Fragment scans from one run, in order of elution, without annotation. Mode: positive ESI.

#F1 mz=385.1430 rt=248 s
{303.1702/33  180.1020/100  124.0759/12}

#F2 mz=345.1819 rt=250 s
{230.1177/50  214.0897/11  202.1228/100  186.0951/7  175.1118/13  117.0372/83  105.0702/9  89.0427/5}

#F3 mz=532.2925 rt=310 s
{452.3372/100  434.3273/7  412.2532/10  355.2622/8  310.9949/4  142.9387/22}

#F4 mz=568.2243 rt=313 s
{545.2097/19  527.1992/100  509.1890/14  491.1778/6  447.2422/31  429.2317/41  411.2211/47  393.2101/23}

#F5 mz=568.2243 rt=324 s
{568.2224/9  545.2095/44  527.1988/100  509.1883/37  491.1767/9  452.2450/8  447.2398/34  429.2319/56  411.2207/92  393.2101/35  369.8052/6  296.1318/6  284.0538/6  172.9420/6  162.0114/5  82.9202/5}

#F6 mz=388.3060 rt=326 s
{388.3091/85  370.2949/25  352.2852/4  342.2999/11  324.2903/10  132.0658/100  128.0713/5  109.1017/5  108.0448/21  104.0711/6  102.0554/15  95.0861/8  90.0555/9  88.0763/20  86.0607/57  81.0705/6  79.0548/4}

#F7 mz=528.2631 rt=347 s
{482.2316/7  464.2268/4  446.2120/100  446.1489/5  440.1655/4  428.2017/48  426.1856/11  410.1911/28  408.1760/8  388.1696/4  368.1797/4}

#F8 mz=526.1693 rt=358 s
{526.1686/20  523.5307/8  434.4422/8  428.2014/92  426.1846/100  411.1619/33  408.1729/28  393.1503/19  390.1651/8  371.2986/7  354.1647/8  353.1224/11  229.1277/6  149.0961/47  149.0512/5}

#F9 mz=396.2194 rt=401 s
{378.2119/8  355.1929/34  337.2212/6  337.1822/100  335.1677/18  188.9500/6  179.9132/6  159.9603/6  117.8789/6  84.9448/5}

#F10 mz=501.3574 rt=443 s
{501.3568/100  486.3348/3  483.3424/16  437.2285/2  321.2766/11  203.0672/2  185.0042/1  164.9091/2  97.0652/2}

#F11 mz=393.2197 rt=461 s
{370.2014/8  352.1953/11  347.1896/32  329.1772/100  327.1620/18  311.1653/25  309.1495/24  307.1352/16  147.1173/7  82.9022/5}

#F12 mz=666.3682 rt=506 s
{621.3104/100  565.2454/10  509.1862/15  483.2079/5  453.1231/9  433.1533/14  335.1801/6  279.1150/13  271.2057/11  244.9965/7  244.2522/5  241.0615/9  223.0521/40  215.1445/6  200.9525/5  193.2476/4  147.1173/8}

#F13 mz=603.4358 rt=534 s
{603.4348/100  494.4891/3  324.2034/31  267.1330/35  162.8936/2  131.0077/5  116.9930/5  103.9850/6  80.0696/2  77.9693/7}

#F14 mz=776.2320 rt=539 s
{503.1067/5  445.1170/7  429.0897/29  373.0807/7  371.1011/35  359.0286/57  355.1134/6  355.0699/100  342.9958/5  341.0191/7  303.0228/5  299.0615/95  297.0828/8  285.0098/60  283.0306/7  281.0498/18  268.9791/13  239.0961/6  227.0224/4  225.0427/24  223.0638/39  167.0556/24  149.0452/19  114.0736/6  91.0579/58}

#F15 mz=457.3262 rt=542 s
{457.3263/100  397.3061/7  172.0136/3  171.0140/7  153.0033/3  119.0082/20  104.9927/64}

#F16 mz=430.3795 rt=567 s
{430.3805/100  226.9517/5  205.1225/11  166.0946/4  165.0911/84  164.0833/38  158.9643/4  136.0885/4  90.9772/5}

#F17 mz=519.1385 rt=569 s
{415.0359/9  359.0292/7  344.9765/18  299.0618/100  283.0305/12  281.0508/15  239.0953/7  225.0427/8  167.0556/29  149.0450/23  91.0580/17}

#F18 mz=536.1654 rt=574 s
{503.1064/4  415.0372/10  359.0288/7  344.9765/15  299.0617/100  283.0305/7  281.0510/16  239.0948/7  225.0432/5  223.0636/4  221.0845/5  167.0555/25  149.0450/23  91.0580/11}

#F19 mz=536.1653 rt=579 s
{415.0369/12  359.0279/8  344.9769/14  299.0616/100  283.0311/6  281.0504/17  239.0953/9  223.0627/6  167.0555/25  149.0452/18  91.0580/8}

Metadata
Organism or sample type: Mus musculus
MS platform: Q Exactive
Study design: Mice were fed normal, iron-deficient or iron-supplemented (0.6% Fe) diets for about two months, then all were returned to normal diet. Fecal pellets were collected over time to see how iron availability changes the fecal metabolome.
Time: day 68
Treatment: iron-deficient diet
Extract: methanol-water (4:1)
Material: feces
Health: healthy
Method: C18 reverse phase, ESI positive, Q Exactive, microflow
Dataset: 09182020 Mouse diet study microflow
